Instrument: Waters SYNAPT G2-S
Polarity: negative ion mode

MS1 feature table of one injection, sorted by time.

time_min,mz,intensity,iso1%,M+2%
9.01,435.2780,4.5e2,-,-
9.01,373.1645,4.4e2,-,-
9.01,983.6001,4.2e2,-,-
9.01,235.1021,4.0e2,-,-
9.01,441.2537,3.5e2,-,-
9.01,582.5315,3.0e2,-,-
9.03,1011.6342,8.9e2,-,-
9.03,345.1324,4.5e2,-,-
9.03,493.3360,3.6e2,-,-
9.03,437.1810,3.5e2,-,-
9.03,292.9835,3.0e2,-,-
9.04,723.3888,8.5e2,55,-
9.04,488.9800,7.0e2,-,-
9.04,468.9745,5.2e2,-,-
9.04,310.1774,5.1e2,-,-
9.04,319.1954,5.1e2,-,-
9.06,711.3782,9.4e2,-,-
9.06,277.2174,8.2e2,-,-
9.06,343.1882,6.5e2,-,-
9.06,486.1340,5.9e2,-,-
9.06,307.2208,5.6e2,-,-
9.06,379.2204,5.3e2,-,-
9.06,331.1223,4.9e2,-,-
9.06,781.3292,4.8e2,-,-
9.06,377.2735,4.6e2,-,-
9.06,613.3609,2.6e2,-,-
9.08,117.9278,1.2e3,-,-
9.08,377.1988,4.6e2,-,-
9.08,751.4060,4.3e2,-,-
9.08,338.1875,3.7e2,-,-
9.08,506.9892,3.4e2,-,-
9.10,698.4024,6.5e2,-,-
9.10,487.1922,4.4e2,-,-
9.10,279.1260,4.1e2,-,-
9.10,395.1775,3.9e2,-,-
9.10,731.5845,3.4e2,-,-
9.11,417.1686,1.1e3,-,-
9.11,463.1658,8.0e2,-,-
9.11,272.2311,5.8e2,-,-
9.11,668.4372,5.2e2,-,-
9.11,184.0155,4.8e2,-,-
9.11,450.1400,4.2e2,-,-
9.11,475.1764,3.9e2,-,-
9.11,431.2818,3.3e2,-,-
9.11,730.4679,2.6e2,-,-
9.14,353.1558,1.0e3,-,-
9.14,653.3828,9.0e2,-,-
9.14,507.1290,7.5e2,-,-
9.14,399.1488,7.1e2,-,-
9.14,160.9349,5.6e2,-,-
9.14,381.1943,2.7e2,-,-
9.16,444.1252,1.1e3,-,-
9.16,445.1561,8.1e2,-,-
9.16,453.1520,7.1e2,-,-
9.16,674.3647,4.9e2,-,-
9.16,448.2784,4.6e2,-,-
9.16,287.2015,2.7e2,-,-
9.18,434.3362,9.6e2,-,-
9.18,743.5541,8.3e2,-,-
9.18,409.2750,5.1e2,-,-
9.18,353.1774,5.1e2,-,-
9.18,839.4990,4.6e2,-,-
9.18,499.1495,4.0e2,-,-
9.18,377.2765,3.5e2,-,-
9.18,231.9316,3.4e2,-,-
9.19,520.3879,1.1e3,-,-
9.19,469.1590,8.6e2,-,-
9.19,585.2857,7.8e2,-,-
9.19,411.2415,7.1e2,-,-
9.19,317.2172,6.6e2,-,-
9.19,668.4155,6.2e2,-,-
9.19,469.2857,5.6e2,-,-
9.19,703.3879,4.5e2,-,-
9.21,395.2501,1.1e3,-,-
9.21,479.1196,7.0e2,-,-
9.21,338.1865,5.8e2,-,-
9.21,350.2053,5.5e2,-,-
9.21,411.2484,5.2e2,-,-
9.21,281.2484,5.2e2,-,-
9.21,429.2270,4.4e2,-,-
9.21,679.4183,4.1e2,-,-
9.21,1140.7693,3.8e2,-,-
9.23,695.3849,1.0e3,-,-
9.23,452.3169,8.6e2,-,-
9.23,221.0837,8.3e2,-,-
9.23,295.1747,7.8e2,-,-
9.23,377.2357,6.4e2,-,-
9.23,336.2288,5.7e2,-,-
9.23,353.2340,5.1e2,-,-
9.23,492.1499,5.1e2,-,-
9.23,460.1331,4.9e2,-,-
9.23,405.1426,4.0e2,-,-
9.23,387.2191,3.7e2,-,-
9.23,912.5460,3.5e2,-,-
9.23,581.5418,2.6e2,-,-
9.24,713.4132,9.4e2,-,-
9.24,311.2225,9.3e2,-,-
9.24,733.3976,7.8e2,-,-
9.24,653.4092,6.3e2,-,-
9.24,513.3118,5.7e2,-,-
